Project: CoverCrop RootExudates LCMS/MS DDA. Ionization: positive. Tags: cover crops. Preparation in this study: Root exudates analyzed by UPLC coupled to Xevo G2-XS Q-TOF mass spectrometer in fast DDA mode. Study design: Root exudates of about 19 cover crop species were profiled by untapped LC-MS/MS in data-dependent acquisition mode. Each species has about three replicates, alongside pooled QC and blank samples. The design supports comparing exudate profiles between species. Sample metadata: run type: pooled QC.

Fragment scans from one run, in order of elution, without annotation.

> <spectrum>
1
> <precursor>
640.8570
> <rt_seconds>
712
mass/charge & int \\
283.264 & 999 \\
284.264 & 149 \\
255.233 & 84 \\
311.297 & 83 \\
284.279 & 56 \\
133.091 & 50 \\
358.262 & 23 \\
305.097 & 21 \\

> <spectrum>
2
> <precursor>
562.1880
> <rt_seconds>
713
mass/charge & int \\
278.176 & 999 \\
238.155 & 206 \\
504.372 & 174 \\

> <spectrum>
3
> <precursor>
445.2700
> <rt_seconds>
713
mass/charge & int \\
147.070 & 999 \\
341.025 & 827 \\
225.171 & 286 \\
215.136 & 244 \\
342.018 & 224 \\
325.991 & 218 \\
324.983 & 203 \\
271.129 & 172 \\
364.196 & 161 \\
213.092 & 140 \\
225.014 & 135 \\
289.159 & 135 \\
81.067 & 130 \\
322.175 & 130 \\
357.121 & 130 \\
172.029 & 125 \\
208.032 & 125 \\
207.036 & 120 \\
249.096 & 120 \\
362.842 & 114 \\
80.947 & 109 \\
325.004 & 109 \\
405.259 & 109 \\
73.044 & 104 \\
133.099 & 104 \\
164.938 & 104 \\
217.105 & 104 \\
235.135 & 104 \\

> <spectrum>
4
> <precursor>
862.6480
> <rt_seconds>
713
mass/charge & int \\
862.650 & 999 \\
845.646 & 159 \\
845.619 & 158 \\
635.374 & 72 \\
387.343 & 69 \\
343.321 & 69 \\
309.199 & 63 \\
117.091 & 61 \\
846.611 & 60 \\
299.292 & 58 \\
388.356 & 57 \\
177.115 & 49 \\
846.645 & 47 \\
265.180 & 43 \\
133.091 & 41 \\
222.145 & 40 \\
764.239 & 40 \\
187.132 & 39 \\
299.306 & 38 \\
698.933 & 37 \\
753.693 & 37 \\
369.905 & 33 \\
455.893 & 33 \\
105.066 & 32 \\
780.969 & 32 \\
173.124 & 31 \\
529.327 & 31 \\
221.142 & 30 \\

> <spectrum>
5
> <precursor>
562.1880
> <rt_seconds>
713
mass/charge & int \\
279.181 & 999 \\
264.165 & 533 \\

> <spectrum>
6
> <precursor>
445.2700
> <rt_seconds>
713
mass/charge & int \\
341.018 & 999 \\
445.275 & 955 \\
147.064 & 812 \\
342.013 & 334 \\
404.342 & 333 \\
428.261 & 240 \\
264.242 & 207 \\
193.067 & 197 \\
201.041 & 180 \\
259.237 & 164 \\
405.307 & 147 \\
363.280 & 131 \\
385.983 & 131 \\
406.290 & 131 \\
413.215 & 131 \\
207.039 & 126 \\
341.303 & 126 \\
342.025 & 126 \\
89.060 & 120 \\
261.967 & 120 \\
208.034 & 115 \\
387.248 & 115 \\
73.045 & 109 \\
107.970 & 109 \\
227.984 & 109 \\
405.294 & 109 \\
417.309 & 109 \\
428.004 & 109 \\

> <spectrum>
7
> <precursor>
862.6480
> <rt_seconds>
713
mass/charge & int \\
862.653 & 999 \\
845.636 & 198 \\
133.095 & 88 \\
133.081 & 88 \\
133.087 & 87 \\
89.060 & 84 \\
846.625 & 82 \\
846.667 & 66 \\
846.602 & 65 \\
343.315 & 62 \\
845.612 & 56 \\
397.239 & 45 \\
299.300 & 45 \\
175.095 & 41 \\
219.118 & 41 \\
265.164 & 41 \\
717.113 & 41 \\
353.214 & 37 \\
651.536 & 37 \\
125.132 & 35 \\
191.072 & 34 \\
430.210 & 34 \\
630.937 & 34 \\
432.382 & 33 \\
343.331 & 32 \\
397.225 & 31 \\
300.310 & 28 \\
796.540 & 27 \\

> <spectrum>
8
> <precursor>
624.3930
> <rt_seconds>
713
mass/charge & int \\
584.508 & 999 \\
466.363 & 944 \\
516.169 & 684 \\
206.045 & 561 \\
433.245 & 465 \\
165.101 & 424 \\
329.182 & 383 \\
536.304 & 383 \\
366.178 & 356 \\
144.110 & 342 \\
331.227 & 342 \\
523.361 & 342 \\
566.365 & 342 \\
145.122 & 329 \\
174.033 & 329 \\
480.417 & 329 \\
95.082 & 315 \\
299.175 & 315 \\
378.226 & 315 \\
468.783 & 315 \\
422.016 & 301 \\
189.157 & 287 \\
317.718 & 287 \\
408.079 & 287 \\
459.812 & 287 \\
564.309 & 287 \\
607.392 & 287 \\

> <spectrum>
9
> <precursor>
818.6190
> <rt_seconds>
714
mass/charge & int \\
818.618 & 999 \\
801.597 & 424 \\
177.115 & 157 \\
133.097 & 128 \\
299.294 & 106 \\
207.115 & 86 \\
133.085 & 72 \\
89.058 & 71 \\
117.097 & 70 \\
343.327 & 67 \\
89.065 & 66 \\
101.104 & 58 \\
177.108 & 55 \\
133.077 & 45 \\
265.166 & 45 \\
802.586 & 42 \\
135.111 & 40 \\
564.474 & 40 \\
175.101 & 39 \\
563.473 & 37 \\
343.308 & 35 \\
309.191 & 35 \\
746.958 & 32 \\
650.364 & 30 \\
134.096 & 29 \\
561.328 & 29 \\
175.090 & 28 \\
480.817 & 28 \\

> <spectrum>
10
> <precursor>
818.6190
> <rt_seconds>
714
mass/charge & int \\
818.619 & 999 \\
802.592 & 137 \\
133.091 & 135 \\
299.291 & 134 \\
133.082 & 127 \\
801.584 & 117 \\
177.118 & 108 \\
219.125 & 89 \\
265.171 & 86 \\
309.211 & 73 \\
221.148 & 57 \\
89.060 & 56 \\
343.329 & 55 \\
178.126 & 44 \\
177.107 & 44 \\
607.489 & 42 \\
185.117 & 34 \\
263.161 & 33 \\
537.438 & 33 \\
801.609 & 32 \\
179.138 & 32 \\
221.135 & 32 \\
750.394 & 31 \\
801.552 & 30 \\
135.099 & 28 \\
697.338 & 28 \\
185.129 & 27 \\
591.371 & 27 \\

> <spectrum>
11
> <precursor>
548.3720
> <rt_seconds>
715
mass/charge & int \\
250.141 & 999 \\
270.262 & 863 \\
212.158 & 585 \\
117.094 & 570 \\
250.151 & 564 \\
419.277 & 388 \\
335.206 & 366 \\
248.214 & 351 \\
471.232 & 263 \\
112.113 & 241 \\
529.928 & 241 \\
305.222 & 219 \\
503.113 & 219 \\
137.033 & 212 \\
59.048 & 197 \\
212.240 & 197 \\
203.058 & 183 \\
267.157 & 183 \\
137.100 & 176 \\
501.354 & 176 \\
284.967 & 168 \\
488.205 & 168 \\
195.149 & 161 \\
473.277 & 161 \\
489.332 & 161 \\
507.264 & 161 \\
339.249 & 154 \\
436.844 & 154 \\

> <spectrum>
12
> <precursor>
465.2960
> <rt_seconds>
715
mass/charge & int \\
425.297 & 999 \\
425.319 & 856 \\
209.092 & 306 \\
205.086 & 202 \\
313.292 & 195 \\
313.774 & 195 \\
165.079 & 174 \\
385.166 & 174 \\
457.690 & 174 \\
111.122 & 167 \\
297.107 & 167 \\
365.185 & 167 \\
313.695 & 160 \\
193.045 & 153 \\
277.181 & 146 \\
195.119 & 139 \\
429.380 & 139 \\
85.101 & 132 \\
221.095 & 132 \\
169.199 & 125 \\
187.095 & 125 \\
274.183 & 125 \\

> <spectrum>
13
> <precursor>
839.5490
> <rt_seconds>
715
mass/charge & int \\
839.548 & 999 \\
673.484 & 35 \\
431.235 & 32 \\
657.053 & 29 \\
697.311 & 28 \\
799.361 & 26 \\
643.645 & 23 \\
720.352 & 23 \\
821.648 & 23 \\
344.083 & 21 \\
650.876 & 20 \\
138.132 & 19 \\
354.160 & 19 \\
607.275 & 19 \\
647.464 & 19 \\
634.517 & 18 \\
502.204 & 17 \\
614.328 & 17 \\

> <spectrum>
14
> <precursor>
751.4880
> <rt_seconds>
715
mass/charge & int \\
751.495 & 999 \\
734.376 & 22 \\
526.998 & 18 \\
620.896 & 18 \\
733.653 & 14 \\
369.223 & 14 \\
166.097 & 13 \\
238.159 & 13 \\
620.438 & 12 \\
653.229 & 12 \\
549.052 & 12 \\
422.824 & 11 \\
139.917 & 10 \\
706.766 & 10 \\
263.190 & 9 \\
605.009 & 9 \\
605.221 & 9 \\
654.485 & 9 \\
347.140 & 9 \\
451.019 & 9 \\
580.775 & 9 \\
584.230 & 9 \\
649.613 & 9 \\
250.897 & 8 \\
620.405 & 8 \\
691.216 & 8 \\
152.119 & 8 \\
469.079 & 8 \\

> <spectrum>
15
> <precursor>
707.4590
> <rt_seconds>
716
mass/charge & int \\
707.469 & 999 \\
367.198 & 19 \\
566.482 & 17 \\
234.055 & 16 \\
286.064 & 13 \\
664.936 & 12 \\
405.184 & 11 \\
497.353 & 11 \\
534.216 & 11 \\
569.896 & 11 \\
388.238 & 10 \\
624.131 & 10 \\
679.455 & 10 \\
109.103 & 10 \\
699.140 & 10 \\
241.121 & 9 \\
265.099 & 9 \\
321.806 & 9 \\
439.363 & 9 \\
463.345 & 9 \\
546.374 & 9 \\
587.378 & 9 \\
644.383 & 9 \\
695.628 & 9 \\
548.374 & 8 \\
198.153 & 8 \\
507.411 & 8 \\
564.427 & 8 \\

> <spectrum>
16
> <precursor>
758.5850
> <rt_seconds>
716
mass/charge & int \\
133.087 & 999 \\
684.928 & 772 \\
177.116 & 324 \\
178.133 & 318 \\
250.144 & 227 \\
117.092 & 216 \\
221.135 & 204 \\
246.150 & 199 \\
175.138 & 187 \\
431.081 & 187 \\
677.969 & 176 \\
691.551 & 176 \\
699.670 & 176 \\
500.312 & 165 \\
625.347 & 159 \\
343.331 & 153 \\
602.296 & 153 \\
691.500 & 153 \\
360.235 & 142 \\
691.520 & 142 \\
203.127 & 136 \\
237.155 & 136 \\
230.145 & 131 \\
735.895 & 131 \\
608.212 & 125 \\
692.486 & 125 \\
157.099 & 119 \\
245.070 & 119 \\

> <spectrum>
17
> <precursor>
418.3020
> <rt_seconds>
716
mass/charge & int \\
302.235 & 999 \\
149.026 & 958 \\
337.208 & 770 \\
400.978 & 770 \\
386.929 & 687 \\
271.157 & 645 \\
226.970 & 604 \\
144.991 & 541 \\
400.332 & 520 \\
377.279 & 500 \\
267.217 & 479 \\
69.066 & 458 \\
401.360 & 458 \\
162.906 & 437 \\
150.132 & 416 \\
153.056 & 416 \\
317.922 & 416 \\
336.820 & 416 \\
264.941 & 396 \\
305.191 & 396 \\
329.125 & 396 \\
359.187 & 396 \\
100.109 & 375 \\
109.096 & 375 \\
378.286 & 375 \\
400.268 & 375 \\

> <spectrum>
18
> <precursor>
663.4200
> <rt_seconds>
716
mass/charge & int \\
523.465 & 999 \\
643.915 & 666 \\
523.489 & 545 \\
644.493 & 416 \\
390.309 & 408 \\
215.155 & 375 \\
450.280 & 316 \\
640.730 & 308 \\
495.344 & 291 \\
600.385 & 275 \\
240.903 & 266 \\
545.336 & 250 \\
355.202 & 225 \\
642.399 & 216 \\
367.307 & 211 \\
654.858 & 208 \\
265.107 & 200 \\
392.305 & 191 \\
535.267 & 191 \\
484.906 & 183 \\
237.229 & 175 \\
622.331 & 175 \\
650.873 & 175 \\
259.169 & 166 \\
279.267 & 166 \\
460.380 & 166 \\
463.038 & 166 \\
645.391 & 166 \\

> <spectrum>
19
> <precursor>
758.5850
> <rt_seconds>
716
mass/charge & int \\
691.507 & 999 \\
611.401 & 933 \\
713.532 & 765 \\
177.113 & 729 \\
614.449 & 614 \\
695.442 & 596 \\
353.222 & 542 \\
401.245 & 516 \\
189.021 & 374 \\
101.056 & 356 \\
221.142 & 320 \\
625.496 & 258 \\
658.966 & 258 \\
715.508 & 258 \\
695.647 & 222 \\
582.474 & 213 \\
602.482 & 213 \\
389.330 & 205 \\
478.810 & 205 \\
211.239 & 196 \\
230.069 & 196 \\
250.143 & 196 \\
429.297 & 196 \\
117.088 & 187 \\
141.165 & 187 \\
184.071 & 187 \\
715.995 & 187 \\
159.122 & 178 \\

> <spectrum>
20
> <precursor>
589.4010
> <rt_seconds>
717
mass/charge & int \\
547.027 & 999 \\
463.194 & 793 \\
580.320 & 632 \\
534.873 & 322 \\
459.208 & 310 \\
273.095 & 299 \\
555.358 & 299 \\
140.066 & 287 \\
526.306 & 276 \\
578.255 & 264 \\
461.320 & 253 \\
547.346 & 253 \\
555.333 & 253 \\
80.951 & 241 \\
231.161 & 241 \\
535.453 & 241 \\
57.035 & 230 \\
245.113 & 230 \\
299.254 & 230 \\
529.135 & 230 \\

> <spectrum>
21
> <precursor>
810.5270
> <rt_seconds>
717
mass/charge & int \\
810.520 & 999 \\
491.852 & 126 \\
688.361 & 98 \\
327.280 & 85 \\
716.946 & 74 \\
398.269 & 68 \\
715.499 & 68 \\
793.608 & 68 \\
82.081 & 66 \\
675.349 & 66 \\
739.121 & 66 \\
380.012 & 63 \\
498.115 & 63 \\
116.082 & 60 \\
131.067 & 60 \\
117.957 & 55 \\
309.278 & 55 \\
349.183 & 55 \\
483.377 & 55 \\
495.163 & 55 \\
513.550 & 55 \\
593.281 & 55 \\
733.478 & 55 \\
741.436 & 55 \\
793.689 & 52 \\
356.291 & 49 \\
380.177 & 49 \\
490.804 & 49 \\

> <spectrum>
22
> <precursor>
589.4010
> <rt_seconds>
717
mass/charge & int \\
589.407 & 999 \\
96.057 & 712 \\
216.034 & 531 \\
386.396 & 489 \\
459.352 & 436 \\
201.128 & 351 \\
417.391 & 351 \\
301.096 & 329 \\
550.321 & 329 \\
194.128 & 319 \\
451.430 & 319 \\
278.139 & 298 \\
226.880 & 276 \\
554.016 & 276 \\
336.181 & 266 \\
510.795 & 266 \\
531.386 & 255 \\
553.833 & 255 \\
419.323 & 244 \\
234.146 & 234 \\
169.080 & 223 \\

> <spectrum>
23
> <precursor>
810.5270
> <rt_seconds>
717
mass/charge & int \\
810.532 & 999 \\
575.837 & 46 \\
807.207 & 42 \\
133.085 & 27 \\
286.251 & 26 \\
670.381 & 26 \\
752.475 & 26 \\
626.402 & 25 \\
375.198 & 24 \\
457.293 & 24 \\
663.374 & 22 \\
770.987 & 22 \\
158.056 & 21 \\
187.056 & 21 \\
443.317 & 21 \\
782.449 & 21 \\
653.560 & 20 \\
710.398 & 20 \\
803.021 & 20 \\

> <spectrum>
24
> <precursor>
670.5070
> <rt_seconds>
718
mass/charge & int \\
625.487 & 999 \\
255.266 & 943 \\
625.511 & 920 \\
211.248 & 690 \\
584.842 & 633 \\
89.064 & 619 \\
133.093 & 600 \\
89.055 & 563 \\
603.455 & 563 \\
133.084 & 549 \\
213.123 & 507 \\
517.082 & 478 \\
120.970 & 422 \\
545.343 & 422 \\
145.120 & 408 \\
401.260 & 408 \\
567.405 & 408 \\
624.454 & 408 \\
345.808 & 380 \\
236.161 & 352 \\
524.419 & 352 \\
657.839 & 352 \\
300.755 & 338 \\
329.194 & 338 \\
461.356 & 338 \\
547.379 & 338 \\
569.026 & 338 \\
626.070 & 338 \\

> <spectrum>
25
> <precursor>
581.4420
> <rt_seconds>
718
mass/charge & int \\
133.087 & 999 \\
537.432 & 641 \\
177.112 & 635 \\
89.062 & 395 \\
112.077 & 333 \\
327.202 & 288 \\
325.171 & 271 \\
169.204 & 265 \\
299.290 & 259 \\
553.361 & 253 \\
211.248 & 203 \\
265.897 & 203 \\
280.184 & 203 \\
394.331 & 203 \\
83.085 & 197 \\
279.164 & 191 \\
89.072 & 185 \\
316.106 & 179 \\
155.186 & 173 \\
103.083 & 167 \\
260.842 & 167 \\
409.792 & 167 \\
283.146 & 160 \\
83.090 & 148 \\
253.124 & 148 \\
260.821 & 148 \\
331.332 & 148 \\
210.045 & 142 \\

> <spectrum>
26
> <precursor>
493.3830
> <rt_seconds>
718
mass/charge & int \\
493.390 & 999 \\
133.093 & 891 \\
117.095 & 397 \\
55.056 & 324 \\
177.110 & 324 \\
411.301 & 316 \\
89.059 & 308 \\
71.085 & 251 \\
283.273 & 251 \\
239.159 & 227 \\
307.161 & 202 \\
334.153 & 202 \\
449.382 & 194 \\
475.436 & 194 \\
287.140 & 186 \\
360.320 & 186 \\
412.307 & 186 \\
55.038 & 178 \\
165.930 & 178 \\
211.127 & 178 \\
111.121 & 170 \\
356.810 & 170 \\
183.058 & 162 \\
263.213 & 162 \\
291.079 & 162 \\
453.290 & 162 \\
452.057 & 154 \\
452.314 & 154 \\

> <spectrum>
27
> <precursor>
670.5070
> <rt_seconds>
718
mass/charge & int \\
133.087 & 999 \\
415.252 & 534 \\
328.216 & 503 \\
475.168 & 374 \\
481.229 & 358 \\
299.302 & 328 \\
321.932 & 274 \\
490.201 & 259 \\
87.052 & 252 \\
223.040 & 236 \\
293.023 & 236 \\
648.408 & 229 \\
453.721 & 221 \\
340.961 & 214 \\
443.285 & 214 \\
633.418 & 198 \\
625.501 & 191 \\
426.246 & 183 \\
432.057 & 183 \\
442.868 & 183 \\
210.147 & 160 \\
290.172 & 160 \\
468.929 & 160 \\
598.374 & 160 \\
641.901 & 160 \\
169.188 & 153 \\
183.055 & 153 \\
209.125 & 153 \\

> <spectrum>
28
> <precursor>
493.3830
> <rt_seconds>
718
mass/charge & int \\
89.059 & 999 \\
133.090 & 958 \\
133.080 & 748 \\
493.381 & 699 \\
107.969 & 515 \\
215.147 & 507 \\
317.094 & 484 \\
431.187 & 476 \\
85.105 & 384 \\
57.071 & 330 \\
453.277 & 277 \\
453.235 & 269 \\
453.324 & 269 \\
103.077 & 254 \\
412.295 & 238 \\
123.940 & 207 \\
363.337 & 207 \\
448.316 & 207 \\
449.372 & 207 \\
367.194 & 192 \\
370.128 & 192 \\
283.179 & 184 \\
349.232 & 184 \\
433.411 & 184 \\
124.075 & 169 \\
317.203 & 169 \\
165.087 & 161 \\
413.217 & 161 \\

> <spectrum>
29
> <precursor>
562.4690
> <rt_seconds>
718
mass/charge & int \\
250.138 & 999 \\
293.171 & 652 \\
264.153 & 609 \\
173.136 & 376 \\
264.167 & 362 \\
417.267 & 348 \\
476.342 & 348 \\
539.862 & 348 \\
367.236 & 333 \\
202.106 & 319 \\
505.259 & 319 \\
292.963 & 304 \\
381.240 & 304 \\
437.101 & 304 \\
477.303 & 304 \\
518.176 & 304 \\
562.468 & 304 \\
285.104 & 290 \\
319.383 & 290 \\
237.141 & 275 \\
240.864 & 275 \\
298.939 & 275 \\
324.123 & 275 \\
521.330 & 275 \\

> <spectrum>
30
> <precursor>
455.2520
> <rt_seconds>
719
mass/charge & int \\
315.155 & 999 \\
87.048 & 401 \\
329.146 & 387 \\
141.128 & 314 \\
317.165 & 282 \\
171.011 & 273 \\
115.044 & 271 \\
341.313 & 251 \\
172.013 & 214 \\
316.162 & 210 \\
189.079 & 196 \\
273.178 & 187 \\
455.247 & 164 \\
371.186 & 150 \\
415.276 & 150 \\
172.088 & 128 \\
107.084 & 123 \\
171.067 & 123 \\
190.057 & 123 \\
81.068 & 114 \\
115.034 & 114 \\
137.137 & 114 \\
57.068 & 105 \\
421.346 & 105 \\
444.209 & 105 \\
202.094 & 100 \\
357.766 & 100 \\
95.084 & 96 \\

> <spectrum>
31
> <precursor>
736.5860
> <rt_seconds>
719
mass/charge & int \\
736.594 & 999 \\
630.502 & 220 \\
509.456 & 134 \\
265.107 & 100 \\
296.275 & 88 \\
486.556 & 82 \\
240.950 & 77 \\
527.435 & 75 \\
568.285 & 75 \\
535.811 & 72 \\
618.553 & 66 \\
652.917 & 66 \\
697.338 & 66 \\
692.160 & 63 \\
581.612 & 59 \\
347.272 & 57 \\
202.120 & 54 \\
493.199 & 54 \\
504.429 & 54 \\
255.148 & 52 \\
679.459 & 52 \\
480.354 & 50 \\
117.091 & 48 \\
250.189 & 48 \\
498.368 & 48 \\
709.760 & 48 \\
307.139 & 45 \\
389.164 & 45 \\

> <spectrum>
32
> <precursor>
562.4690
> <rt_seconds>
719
mass/charge & int \\
366.786 & 999 \\
184.210 & 533 \\
498.356 & 533 \\
264.155 & 506 \\
289.071 & 506 \\
499.352 & 506 \\
119.086 & 466 \\
445.077 & 466 \\
283.190 & 453 \\
111.079 & 440 \\
471.367 & 426 \\
351.260 & 360 \\
95.090 & 346 \\
281.311 & 333 \\
343.225 & 333 \\
347.117 & 333 \\
412.295 & 333 \\
427.195 & 333 \\
461.994 & 333 \\
496.263 & 333 \\
531.212 & 333 \\
519.492 & 320 \\
521.382 & 320 \\
532.104 & 306 \\
309.175 & 280 \\
413.328 & 280 \\
137.134 & 266 \\
293.139 & 266 \\

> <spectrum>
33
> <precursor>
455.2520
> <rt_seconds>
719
mass/charge & int \\
315.155 & 999 \\
315.164 & 373 \\
341.305 & 367 \\
115.042 & 309 \\
189.015 & 267 \\
329.184 & 170 \\
316.160 & 163 \\
171.001 & 128 \\
141.129 & 118 \\
81.077 & 106 \\
123.117 & 92 \\
371.237 & 78 \\
161.134 & 72 \\
171.011 & 70 \\
200.157 & 70 \\
415.299 & 70 \\
83.086 & 67 \\
250.269 & 67 \\
357.250 & 67 \\
395.319 & 67 \\
368.357 & 64 \\
71.084 & 58 \\
87.047 & 58 \\
316.145 & 58 \\
330.138 & 58 \\
415.245 & 58 \\
99.083 & 56 \\
109.103 & 53 \\

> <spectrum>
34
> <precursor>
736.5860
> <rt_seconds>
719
mass/charge & int \\
475.070 & 999 \\
508.397 & 767 \\
509.448 & 624 \\
210.791 & 606 \\
396.875 & 589 \\
678.447 & 553 \\
702.869 & 553 \\
631.262 & 535 \\
662.407 & 517 \\
590.495 & 446 \\
617.314 & 410 \\
226.229 & 392 \\
526.251 & 392 \\
723.339 & 375 \\
504.790 & 357 \\
509.472 & 357 \\
612.429 & 357 \\
625.500 & 357 \\
268.161 & 339 \\
650.349 & 339 \\
299.259 & 321 \\
452.048 & 321 \\
454.302 & 321 \\
706.423 & 321 \\

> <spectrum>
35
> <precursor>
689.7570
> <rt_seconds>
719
mass/charge & int \\
603.377 & 999 \\
505.326 & 795 \\
572.334 & 443 \\
633.335 & 443 \\
661.479 & 431 \\
523.690 & 420 \\
571.850 & 409 \\
662.815 & 397 \\
175.128 & 375 \\
504.178 & 375 \\
269.093 & 352 \\
579.811 & 352 \\
466.827 & 340 \\
621.730 & 318 \\
215.146 & 306 \\
344.118 & 306 \\
634.411 & 306 \\
185.120 & 295 \\
489.121 & 295 \\
228.109 & 284 \\
366.304 & 272 \\
158.908 & 261 \\
250.147 & 261 \\
662.719 & 261 \\
677.166 & 261 \\
173.111 & 238 \\
677.482 & 238 \\
151.081 & 227 \\

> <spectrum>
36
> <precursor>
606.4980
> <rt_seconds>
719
mass/charge & int \\
524.293 & 999 \\
543.402 & 999 \\
268.139 & 833 \\
255.823 & 814 \\
409.306 & 740 \\
406.111 & 703 \\
373.218 & 666 \\
566.981 & 666 \\
284.271 & 574 \\
589.381 & 537 \\
294.025 & 518 \\
566.289 & 462 \\
83.090 & 444 \\
147.098 & 444 \\
445.752 & 444 \\
194.152 & 425 \\
280.810 & 425 \\
466.469 & 425 \\
360.786 & 407 \\
453.364 & 407 \\
503.342 & 407 \\
101.063 & 388 \\
305.205 & 388 \\
579.358 & 388 \\
595.094 & 388 \\
411.672 & 370 \\
437.247 & 370 \\
443.066 & 370 \\

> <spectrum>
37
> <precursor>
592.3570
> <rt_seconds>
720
mass/charge & int \\
592.361 & 999 \\
388.222 & 179 \\
349.200 & 137 \\
89.064 & 125 \\
384.312 & 105 \\
353.229 & 91 \\
448.782 & 88 \\
233.171 & 85 \\
391.239 & 80 \\
201.169 & 77 \\
551.488 & 74 \\
469.306 & 71 \\
503.318 & 71 \\
574.334 & 71 \\
159.103 & 68 \\
423.110 & 68 \\
547.347 & 68 \\
273.157 & 65 \\
291.175 & 65 \\
574.390 & 65 \\
510.275 & 63 \\
530.799 & 63 \\
323.172 & 60 \\
463.303 & 60 \\
115.071 & 57 \\
177.080 & 57 \\
303.081 & 57 \\
383.222 & 57 \\

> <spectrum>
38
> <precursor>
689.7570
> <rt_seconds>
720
mass/charge & int \\
101.065 & 999 \\
636.396 & 439 \\
613.547 & 390 \\
487.085 & 353 \\
541.355 & 341 \\
252.241 & 329 \\
273.166 & 317 \\
326.133 & 317 \\
504.315 & 305 \\
333.254 & 292 \\
358.263 & 292 \\
648.942 & 292 \\
649.356 & 292 \\
186.117 & 280 \\
151.076 & 268 \\
217.147 & 268 \\
675.460 & 268 \\
103.073 & 256 \\
192.099 & 256 \\
252.161 & 256 \\
401.200 & 256 \\
641.803 & 256 \\
645.338 & 256 \\
650.387 & 256 \\
644.390 & 244 \\
656.751 & 244 \\
662.397 & 244 \\
672.376 & 244 \\

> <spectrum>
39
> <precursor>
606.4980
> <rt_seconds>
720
mass/charge & int \\
103.078 & 999 \\
582.882 & 578 \\
457.194 & 447 \\
210.158 & 359 \\
462.333 & 350 \\
197.087 & 342 \\
565.023 & 333 \\
432.314 & 324 \\
440.217 & 315 \\
367.186 & 275 \\
161.097 & 263 \\
373.223 & 254 \\
309.279 & 245 \\
447.266 & 237 \\
582.398 & 228 \\
183.162 & 219 \\
282.189 & 210 \\
331.176 & 210 \\
186.127 & 193 \\
227.126 & 193 \\
373.242 & 193 \\
526.189 & 193 \\
558.385 & 193 \\
279.257 & 184 \\
402.360 & 184 \\

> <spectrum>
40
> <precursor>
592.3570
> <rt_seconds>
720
mass/charge & int \\
337.168 & 999 \\
493.809 & 908 \\
551.231 & 854 \\
368.169 & 781 \\
217.002 & 690 \\
407.096 & 690 \\
96.094 & 672 \\
511.243 & 618 \\
210.156 & 599 \\
253.169 & 599 \\
355.337 & 599 \\
463.302 & 599 \\
155.069 & 545 \\
465.368 & 527 \\
249.081 & 508 \\
333.228 & 454 \\
165.102 & 436 \\
168.123 & 436 \\
175.137 & 436 \\
282.089 & 436 \\
315.086 & 436 \\
425.202 & 436 \\
447.311 & 436 \\
353.256 & 418 \\
326.936 & 400 \\

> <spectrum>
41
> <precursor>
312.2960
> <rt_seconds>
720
mass/charge & int \\
228.234 & 999 \\
229.237 & 165 \\
298.071 & 40 \\
227.178 & 39 \\
273.147 & 28 \\
213.143 & 27 \\
180.992 & 27 \\
199.142 & 24 \\
212.157 & 24 \\
271.175 & 24 \\
116.120 & 23 \\
188.109 & 23 \\
119.087 & 23 \\
124.080 & 22 \\
97.070 & 20 \\
191.174 & 20 \\
212.078 & 20 \\
254.189 & 20 \\

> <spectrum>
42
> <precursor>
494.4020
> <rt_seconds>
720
mass/charge & int \\
139.156 & 999 \\
133.091 & 805 \\
119.093 & 708 \\
367.066 & 694 \\
229.153 & 555 \\
112.090 & 486 \\
143.113 & 458 \\
217.088 & 458 \\
265.113 & 444 \\
228.116 & 430 \\
324.192 & 430 \\
249.049 & 403 \\
333.126 & 403 \\
453.319 & 389 \\
477.184 & 375 \\
128.069 & 347 \\
269.078 & 333 \\
308.958 & 333 \\
408.227 & 333 \\
210.145 & 319 \\
177.111 & 305 \\
133.081 & 291 \\
211.104 & 291 \\
217.025 & 291 \\
253.099 & 291 \\
313.279 & 291 \\
69.069 & 277 \\
258.121 & 277 \\

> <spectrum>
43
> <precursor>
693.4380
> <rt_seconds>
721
mass/charge & int \\
675.517 & 999 \\
436.284 & 589 \\
195.107 & 577 \\
399.185 & 500 \\
352.284 & 448 \\
621.545 & 423 \\
363.157 & 384 \\
522.502 & 384 \\
691.425 & 372 \\
261.037 & 359 \\
582.902 & 333 \\
589.391 & 333 \\
637.649 & 333 \\
579.377 & 307 \\
215.144 & 295 \\
337.229 & 295 \\
412.710 & 295 \\
574.496 & 295 \\
225.072 & 269 \\
283.174 & 269 \\
377.237 & 269 \\
494.408 & 269 \\
632.406 & 269 \\
180.027 & 256 \\
320.928 & 256 \\
561.357 & 256 \\
675.161 & 256 \\
553.517 & 243 \\

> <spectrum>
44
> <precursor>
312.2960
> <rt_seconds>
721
mass/charge & int \\
228.229 & 999 \\
228.242 & 972 \\
229.243 & 344 \\
229.231 & 189 \\
229.255 & 141 \\
145.068 & 80 \\
199.127 & 76 \\
102.095 & 74 \\
97.072 & 72 \\
164.085 & 63 \\
102.088 & 61 \\
198.028 & 61 \\
216.161 & 55 \\
135.113 & 53 \\
194.125 & 50 \\
201.128 & 50 \\
230.149 & 46 \\
295.150 & 44 \\
88.078 & 42 \\
255.141 & 42 \\
106.069 & 38 \\
138.123 & 38 \\
200.203 & 38 \\
230.135 & 38 \\

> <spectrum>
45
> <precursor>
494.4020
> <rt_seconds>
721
mass/charge & int \\
477.287 & 999 \\
341.132 & 840 \\
385.304 & 840 \\
428.391 & 840 \\
211.070 & 772 \\
133.088 & 636 \\
137.092 & 636 \\
414.097 & 636 \\
476.371 & 636 \\
85.099 & 590 \\
263.168 & 545 \\
191.028 & 522 \\
208.055 & 477 \\
175.133 & 454 \\
196.169 & 454 \\
368.993 & 454 \\
380.198 & 454 \\
157.059 & 431 \\
172.031 & 431 \\
211.086 & 431 \\
334.118 & 431 \\
433.166 & 431 \\
135.111 & 409 \\
319.261 & 409 \\
383.124 & 409 \\
390.084 & 409 \\
393.364 & 409 \\

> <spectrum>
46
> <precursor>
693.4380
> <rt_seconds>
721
mass/charge & int \\
693.447 & 999 \\
653.011 & 97 \\
168.149 & 83 \\
543.339 & 71 \\
416.062 & 69 \\
659.498 & 64 \\
365.273 & 49 \\
611.576 & 48 \\
379.237 & 46 \\
570.727 & 45 \\
596.227 & 43 \\
609.722 & 43 \\
245.037 & 42 \\
417.164 & 41 \\
656.595 & 41 \\
473.489 & 39 \\
311.294 & 38 \\
633.277 & 38 \\
189.056 & 34 \\
309.290 & 34 \\
358.252 & 34 \\
494.317 & 34 \\
626.144 & 34 \\
164.927 & 32 \\
271.151 & 32 \\
489.896 & 32 \\
553.162 & 32 \\
638.859 & 32 \\

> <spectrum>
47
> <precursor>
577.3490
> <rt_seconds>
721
mass/charge & int \\
496.493 & 999 \\
180.108 & 978 \\
488.372 & 916 \\
293.182 & 874 \\
496.468 & 812 \\
363.188 & 687 \\
546.797 & 687 \\
143.076 & 666 \\
531.308 & 624 \\
259.205 & 583 \\
278.177 & 562 \\
559.411 & 541 \\
174.111 & 520 \\
281.183 & 520 \\
172.110 & 500 \\
297.070 & 500 \\
435.086 & 500 \\
551.351 & 500 \\
500.973 & 479 \\
475.354 & 458 \\
238.169 & 437 \\
280.178 & 437 \\
80.944 & 416 \\
281.111 & 416 \\
336.242 & 416 \\
367.190 & 416 \\
466.000 & 416 \\
496.413 & 416 \\

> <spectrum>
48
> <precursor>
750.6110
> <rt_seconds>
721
mass/charge & int \\
151.163 & 999 \\
535.407 & 980 \\
551.325 & 768 \\
717.855 & 691 \\
728.398 & 634 \\
549.327 & 576 \\
280.258 & 557 \\
358.208 & 557 \\
266.177 & 538 \\
313.224 & 500 \\
345.191 & 500 \\
377.217 & 500 \\
492.490 & 500 \\
279.191 & 480 \\
701.440 & 480 \\
338.344 & 461 \\
463.194 & 461 \\
649.428 & 461 \\
677.429 & 461 \\
431.187 & 442 \\
540.318 & 442 \\
604.393 & 442 \\
147.102 & 403 \\
479.163 & 403 \\
526.424 & 403 \\
385.169 & 384 \\
435.182 & 384 \\
604.425 & 384 \\

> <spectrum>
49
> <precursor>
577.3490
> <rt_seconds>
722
mass/charge & int \\
524.379 & 999 \\
548.352 & 873 \\
539.368 & 521 \\
260.965 & 507 \\
81.071 & 492 \\
268.172 & 479 \\
476.121 & 422 \\
334.202 & 408 \\
124.075 & 352 \\
222.080 & 352 \\
312.063 & 296 \\
341.226 & 296 \\
405.213 & 296 \\
242.998 & 281 \\
270.248 & 281 \\
379.253 & 281 \\
402.747 & 281 \\
564.080 & 281 \\

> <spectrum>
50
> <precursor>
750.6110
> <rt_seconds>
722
mass/charge & int \\
750.619 & 999 \\
523.490 & 97 \\
728.145 & 69 \\
132.070 & 51 \\
656.093 & 51 \\
130.036 & 47 \\
223.145 & 46 \\
392.314 & 46 \\
179.119 & 43 \\
611.447 & 36 \\
746.991 & 36 \\
394.734 & 35 \\
537.270 & 35 \\
637.354 & 35 \\
172.081 & 33 \\
215.144 & 33 \\
358.228 & 32 \\
364.092 & 32 \\
512.419 & 32 \\
633.339 & 32 \\
542.392 & 31 \\
598.361 & 31 \\
670.972 & 31 \\
695.435 & 31 \\
701.323 & 31 \\
600.133 & 30 \\
665.487 & 30 \\
679.452 & 30 \\

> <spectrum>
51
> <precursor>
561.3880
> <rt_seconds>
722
mass/charge & int \\
561.382 & 999 \\
117.098 & 253 \\
175.145 & 239 \\
183.148 & 239 \\
209.108 & 235 \\
519.249 & 211 \\
238.260 & 202 \\
279.094 & 189 \\
521.276 & 170 \\
544.526 & 161 \\
520.344 & 152 \\
133.097 & 143 \\
233.184 & 138 \\
319.105 & 129 \\
389.348 & 129 \\
525.135 & 129 \\
520.453 & 120 \\
521.368 & 120 \\
544.470 & 120 \\
547.306 & 120 \\
187.110 & 115 \\
543.404 & 115 \\
225.116 & 110 \\
117.094 & 103 \\
463.167 & 101 \\
157.105 & 97 \\
264.150 & 97 \\
361.206 & 97 \\
